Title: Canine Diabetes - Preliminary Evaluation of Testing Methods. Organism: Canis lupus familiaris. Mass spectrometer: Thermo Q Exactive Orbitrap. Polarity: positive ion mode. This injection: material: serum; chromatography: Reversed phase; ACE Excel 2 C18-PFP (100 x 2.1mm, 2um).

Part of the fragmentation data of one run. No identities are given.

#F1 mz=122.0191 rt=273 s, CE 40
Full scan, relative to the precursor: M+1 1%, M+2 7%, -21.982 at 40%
medium (5-25%): 105.0033, 97.0077, 61.0399. strong (25-60%): 122.0191, 102.9701, 56.9651. very strong (above 60% of base peak): 84.9597.

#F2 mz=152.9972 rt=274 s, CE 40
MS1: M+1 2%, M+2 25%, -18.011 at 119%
weak (below 5%): 135.9451, 125.9617, 106.9920, 92.9005, 90.9474. medium (5-25%): 88.9528, 78.9970, 72.9375, 55.9347. strong (25-60%): 125.0023. very strong (above 60% of base peak): 97.0076.

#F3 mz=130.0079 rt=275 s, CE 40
weak (below 5%): 120.0323, 120.0239, 55.0546. medium (5-25%): 120.9807, 102.9704, 88.9524. strong (25-60%): 97.0077, 56.9652. very strong (above 60% of base peak): 84.9597.

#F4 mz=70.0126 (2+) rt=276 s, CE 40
medium (5-25%): 85.5204, 58.5047. strong (25-60%): 76.5151, 67.5100. very strong (above 60% of base peak): 56.9651.

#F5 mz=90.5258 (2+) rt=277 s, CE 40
medium (5-25%): 88.0232, 85.5206, 79.0179, 58.5048. strong (25-60%): 76.5151, 67.5100. very strong (above 60% of base peak): 56.9651.

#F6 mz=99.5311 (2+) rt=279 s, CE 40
weak (below 5%): 97.0286, 86.0179, 78.9970, 71.0492. medium (5-25%): 97.0077, 85.5206, 72.0443, 58.5049. strong (25-60%): 88.0232, 79.0179, 76.5151, 67.5101. very strong (above 60% of base peak): 56.9651.

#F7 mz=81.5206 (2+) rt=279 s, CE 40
medium (5-25%): 85.5206, 78.5117, 69.5064, 60.9581, 58.5048. strong (25-60%): 76.5151, 67.5100. very strong (above 60% of base peak): 56.9651.

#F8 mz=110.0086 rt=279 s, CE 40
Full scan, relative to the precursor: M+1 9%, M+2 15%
medium (5-25%): 105.0027, 97.0077, 57.9295. strong (25-60%): 79.0177. very strong (above 60% of base peak): 88.0234, 56.9651.

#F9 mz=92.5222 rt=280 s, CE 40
weak (below 5%): 82.0052. medium (5-25%): 90.0198, 81.0144, 75.0261, 58.9609, 57.0337. strong (25-60%): 84.9596. very strong (above 60% of base peak): 60.9579, 56.9651.

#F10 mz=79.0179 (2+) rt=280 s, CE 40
weak (below 5%): 58.5049. medium (5-25%): 85.5204. strong (25-60%): 76.5151, 67.5100. very strong (above 60% of base peak): 56.9651.

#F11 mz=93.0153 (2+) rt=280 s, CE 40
weak (below 5%): 135.6165, 114.1778, 102.8878, 101.9871, 91.0103, 87.5164, 86.0270, 81.6469, 76.5153, 74.9756, 67.4212, 58.2011, 54.4648. medium (5-25%): 102.9701, 90.0195, 81.0144, 75.0260, 67.5102, 57.0338. strong (25-60%): 84.9596, 69.5067. very strong (above 60% of base peak): 78.5117, 60.9580, 56.9651.

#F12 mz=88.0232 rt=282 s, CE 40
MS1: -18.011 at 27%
weak (below 5%): 77.0129. medium (5-25%): 88.0234, 79.0180. very strong (above 60% of base peak): 56.9651.

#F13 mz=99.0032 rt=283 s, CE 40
weak (below 5%): 78.9970, 72.0443, 71.0490. medium (5-25%): 99.0031, 79.0179. strong (25-60%): 97.0077, 88.0232. very strong (above 60% of base peak): 56.9651.

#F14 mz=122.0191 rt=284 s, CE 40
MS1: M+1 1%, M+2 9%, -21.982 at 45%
medium (5-25%): 105.0030, 97.0078, 88.0232, 79.0178, 61.0398. strong (25-60%): 122.0192, 102.9704, 56.9651. very strong (above 60% of base peak): 84.9597.

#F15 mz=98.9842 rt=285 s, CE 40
weak (below 5%): 97.0285, 72.0443, 71.0492. medium (5-25%): 79.0177, 78.9970. strong (25-60%): 97.0077, 88.0231. very strong (above 60% of base peak): 98.9841, 56.9651.

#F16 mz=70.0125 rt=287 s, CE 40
weak (below 5%): 58.5048. strong (25-60%): 67.5100. very strong (above 60% of base peak): 56.9651.

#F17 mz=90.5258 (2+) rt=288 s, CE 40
medium (5-25%): 88.0230, 85.5204, 79.0177, 58.5049. strong (25-60%): 76.5151, 67.5100. very strong (above 60% of base peak): 56.9651.

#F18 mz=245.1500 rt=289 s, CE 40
very strong (above 60% of base peak): 229.6906.

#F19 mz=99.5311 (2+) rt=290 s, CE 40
weak (below 5%): 77.0129, 71.0492. medium (5-25%): 97.0286, 97.0076, 85.5206, 79.0180, 78.9970, 72.0445, 58.5048. strong (25-60%): 88.0232, 76.5151, 67.5100. very strong (above 60% of base peak): 56.9651.

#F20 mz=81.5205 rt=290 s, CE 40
medium (5-25%): 60.9580. very strong (above 60% of base peak): 56.9651.

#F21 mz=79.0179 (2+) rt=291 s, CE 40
weak (below 5%): 58.5049. medium (5-25%): 85.5204. strong (25-60%): 76.5151, 67.5100. very strong (above 60% of base peak): 56.9651.

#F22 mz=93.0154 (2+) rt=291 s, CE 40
weak (below 5%): 81.0141, 76.9790, 68.8895, 60.2877, 50.2620. medium (5-25%): 120.9808, 102.9700, 91.0103, 90.0196, 87.5171, 76.5151, 75.0262, 57.0338. strong (25-60%): 84.9596, 69.5067. very strong (above 60% of base peak): 78.5117, 60.9580, 56.9651.

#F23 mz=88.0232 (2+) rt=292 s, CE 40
weak (below 5%): 79.0178, 58.5048. medium (5-25%): 88.0231, 85.5206. strong (25-60%): 76.5150, 67.5100. very strong (above 60% of base peak): 56.9651.

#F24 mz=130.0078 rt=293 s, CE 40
weak (below 5%): 125.9610, 106.9634, 55.0546. medium (5-25%): 120.9805, 107.0009, 88.9524, 71.9292. strong (25-60%): 102.9703, 97.0077, 56.9650. very strong (above 60% of base peak): 84.9597.

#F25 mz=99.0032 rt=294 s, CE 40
weak (below 5%): 97.0286, 72.0443, 71.0492, 70.0125, 56.0497. medium (5-25%): 99.0032, 79.0177, 78.9971. strong (25-60%): 97.0077, 88.0232. very strong (above 60% of base peak): 56.9651.

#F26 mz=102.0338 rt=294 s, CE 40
weak (below 5%): 85.0285, 79.0179. medium (5-25%): 88.0230, 60.0447. very strong (above 60% of base peak): 84.9597, 56.9651.

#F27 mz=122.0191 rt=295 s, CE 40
weak (below 5%): 78.9970. medium (5-25%): 105.0035, 97.0077, 61.0399, 56.9651. strong (25-60%): 122.0192, 102.9702. very strong (above 60% of base peak): 84.9597.

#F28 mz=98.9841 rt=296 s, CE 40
weak (below 5%): 71.0492, 56.0497. medium (5-25%): 79.0179, 78.9972. strong (25-60%): 97.0077, 88.0231. very strong (above 60% of base peak): 98.9841, 56.9651.

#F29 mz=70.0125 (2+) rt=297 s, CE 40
weak (below 5%): 85.5204. strong (25-60%): 76.5151, 67.5101. very strong (above 60% of base peak): 56.9651.

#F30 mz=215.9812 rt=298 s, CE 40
strong (25-60%): 165.1128, 76.0743, 50.0781. very strong (above 60% of base peak): 188.9236.
